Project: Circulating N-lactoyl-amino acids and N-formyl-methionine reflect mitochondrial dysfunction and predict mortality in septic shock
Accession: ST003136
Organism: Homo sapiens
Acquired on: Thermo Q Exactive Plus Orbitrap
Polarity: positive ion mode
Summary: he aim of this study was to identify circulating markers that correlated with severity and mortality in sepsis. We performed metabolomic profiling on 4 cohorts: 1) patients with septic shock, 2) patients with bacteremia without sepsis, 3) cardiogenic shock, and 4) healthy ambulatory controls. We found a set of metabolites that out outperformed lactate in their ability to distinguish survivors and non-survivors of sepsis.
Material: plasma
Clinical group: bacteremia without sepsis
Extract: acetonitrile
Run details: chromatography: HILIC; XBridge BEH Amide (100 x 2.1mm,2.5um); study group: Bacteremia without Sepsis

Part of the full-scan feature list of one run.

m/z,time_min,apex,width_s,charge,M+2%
251.185,1.51,1.4e5,5,-,-
195.890,1.51,1.1e5,6,-,-
341.183,1.51,1.0e5,5,-,-
750.543,1.51,9.8e4,6,-,-
792.552,1.52,8.0e5,9,1,-
86.726,1.52,7.3e5,6,-,-
122.096,1.52,6.7e5,8,-,-
778.536,1.52,4.5e5,7,1,-
84.506,1.52,4.1e5,5,-,-
794.566,1.52,3.5e5,8,1,-
86.838,1.52,3.3e5,7,-,-
140.010,1.52,1.5e5,8,-,-
153.127,1.52,1.2e5,9,-,-
184.077,1.52,1.1e5,9,-,-
87.286,1.54,8.9e5,8,-,-
98.984,1.54,6.8e5,7,-,-
759.629,1.54,6.2e5,9,-,-
221.128,1.54,5.8e5,6,-,-
754.538,1.54,5.0e5,7,1,-
90.289,1.54,2.1e5,9,-,-
748.525,1.54,2.0e5,8,-,-
716.557,1.54,1.4e5,6,-,-
740.523,1.56,7.0e5,7,1,-
770.601,1.56,6.4e5,9,1,28
189.639,1.56,5.0e5,8,-,-
770.566,1.56,5.0e5,8,1,-
84.060,1.56,3.6e5,7,-,-
431.315,1.56,3.0e5,5,-,-
87.621,1.56,2.6e5,8,-,-
211.144,1.56,2.5e5,6,-,-
115.075,1.56,2.2e5,13,-,-
394.222,1.56,2.0e5,6,-,-
189.890,1.56,1.7e5,8,-,-
842.633,1.56,1.6e5,12,-,-
82.726,1.56,1.2e5,6,-,-
90.400,1.56,1.0e5,8,-,-
135.117,1.56,9.5e4,11,-,-
71.072,1.56,7.5e4,15,-,-
706.537,1.58,8.2e5,7,1,-
130.065,1.58,7.1e5,13,-,-
744.588,1.58,6.6e5,8,1,-
464.282,1.58,5.8e5,9,1,-
718.535,1.58,4.3e5,7,1,-
772.547,1.58,4.2e5,5,1,-
81.393,1.58,4.1e5,7,-,-
84.730,1.58,3.2e5,6,-,-
742.536,1.58,2.8e5,7,-,-
720.551,1.58,2.6e5,5,-,-
72.081,1.58,2.5e5,35,-,-
704.523,1.58,2.4e5,6,-,-
718.572,1.58,2.2e5,6,-,-
234.133,1.58,2.2e5,6,-,-
191.081,1.58,1.9e5,9,-,-
81.504,1.58,1.8e5,6,-,-
203.081,1.58,1.6e5,7,-,-
759.260,1.58,1.5e5,6,-,-
85.841,1.58,1.4e5,8,-,-
196.647,1.58,9.1e4,6,-,-
716.522,1.60,8.9e5,7,1,-
746.603,1.60,5.6e5,11,1,-
159.101,1.60,3.9e5,6,-,-
193.143,1.60,3.4e5,6,-,-
86.096,1.60,3.4e5,16,-,-
184.067,1.60,2.7e5,11,-,-
194.138,1.60,2.2e5,6,-,-
195.087,1.60,2.2e5,7,-,-
720.587,1.60,1.9e5,4,-,-
143.106,1.60,1.8e5,4,-,-
177.112,1.60,1.4e5,6,-,-
157.076,1.60,9.4e4,9,-,-
125.096,1.60,8.8e4,7,-,-
757.620,1.62,8.0e5,5,-,-
774.561,1.62,7.4e5,6,1,-
78.173,1.62,7.2e5,5,-,-
816.620,1.62,6.5e5,9,1,-
727.574,1.62,5.8e5,5,1,-
673.527,1.62,5.7e5,5,1,-
809.649,1.62,5.7e5,5,-,-
77.949,1.62,4.9e5,5,-,-
783.633,1.62,4.5e5,12,-,-
717.588,1.62,3.7e5,5,-,-
466.298,1.62,3.6e5,5,-,-
807.634,1.62,3.3e5,4,-,-
321.217,1.62,3.2e5,7,-,-
422.326,1.62,2.9e5,4,-,-
78.285,1.62,2.8e5,5,-,-
776.579,1.62,2.7e5,5,-,-
429.376,1.62,2.5e5,5,-,-
755.605,1.62,2.1e5,5,-,-
75.059,1.62,2.1e5,6,-,-
603.534,1.62,2.0e5,5,-,-
78.061,1.62,1.9e5,5,-,-
81.064,1.62,1.8e5,5,-,-
152.062,1.62,1.7e5,5,-,-
647.511,1.62,1.7e5,5,-,-
470.326,1.62,1.6e5,6,-,-
781.619,1.62,1.5e5,5,-,-
887.562,1.62,1.5e5,5,-,-
152.128,1.62,1.3e5,9,-,-
386.326,1.62,1.1e5,5,-,-
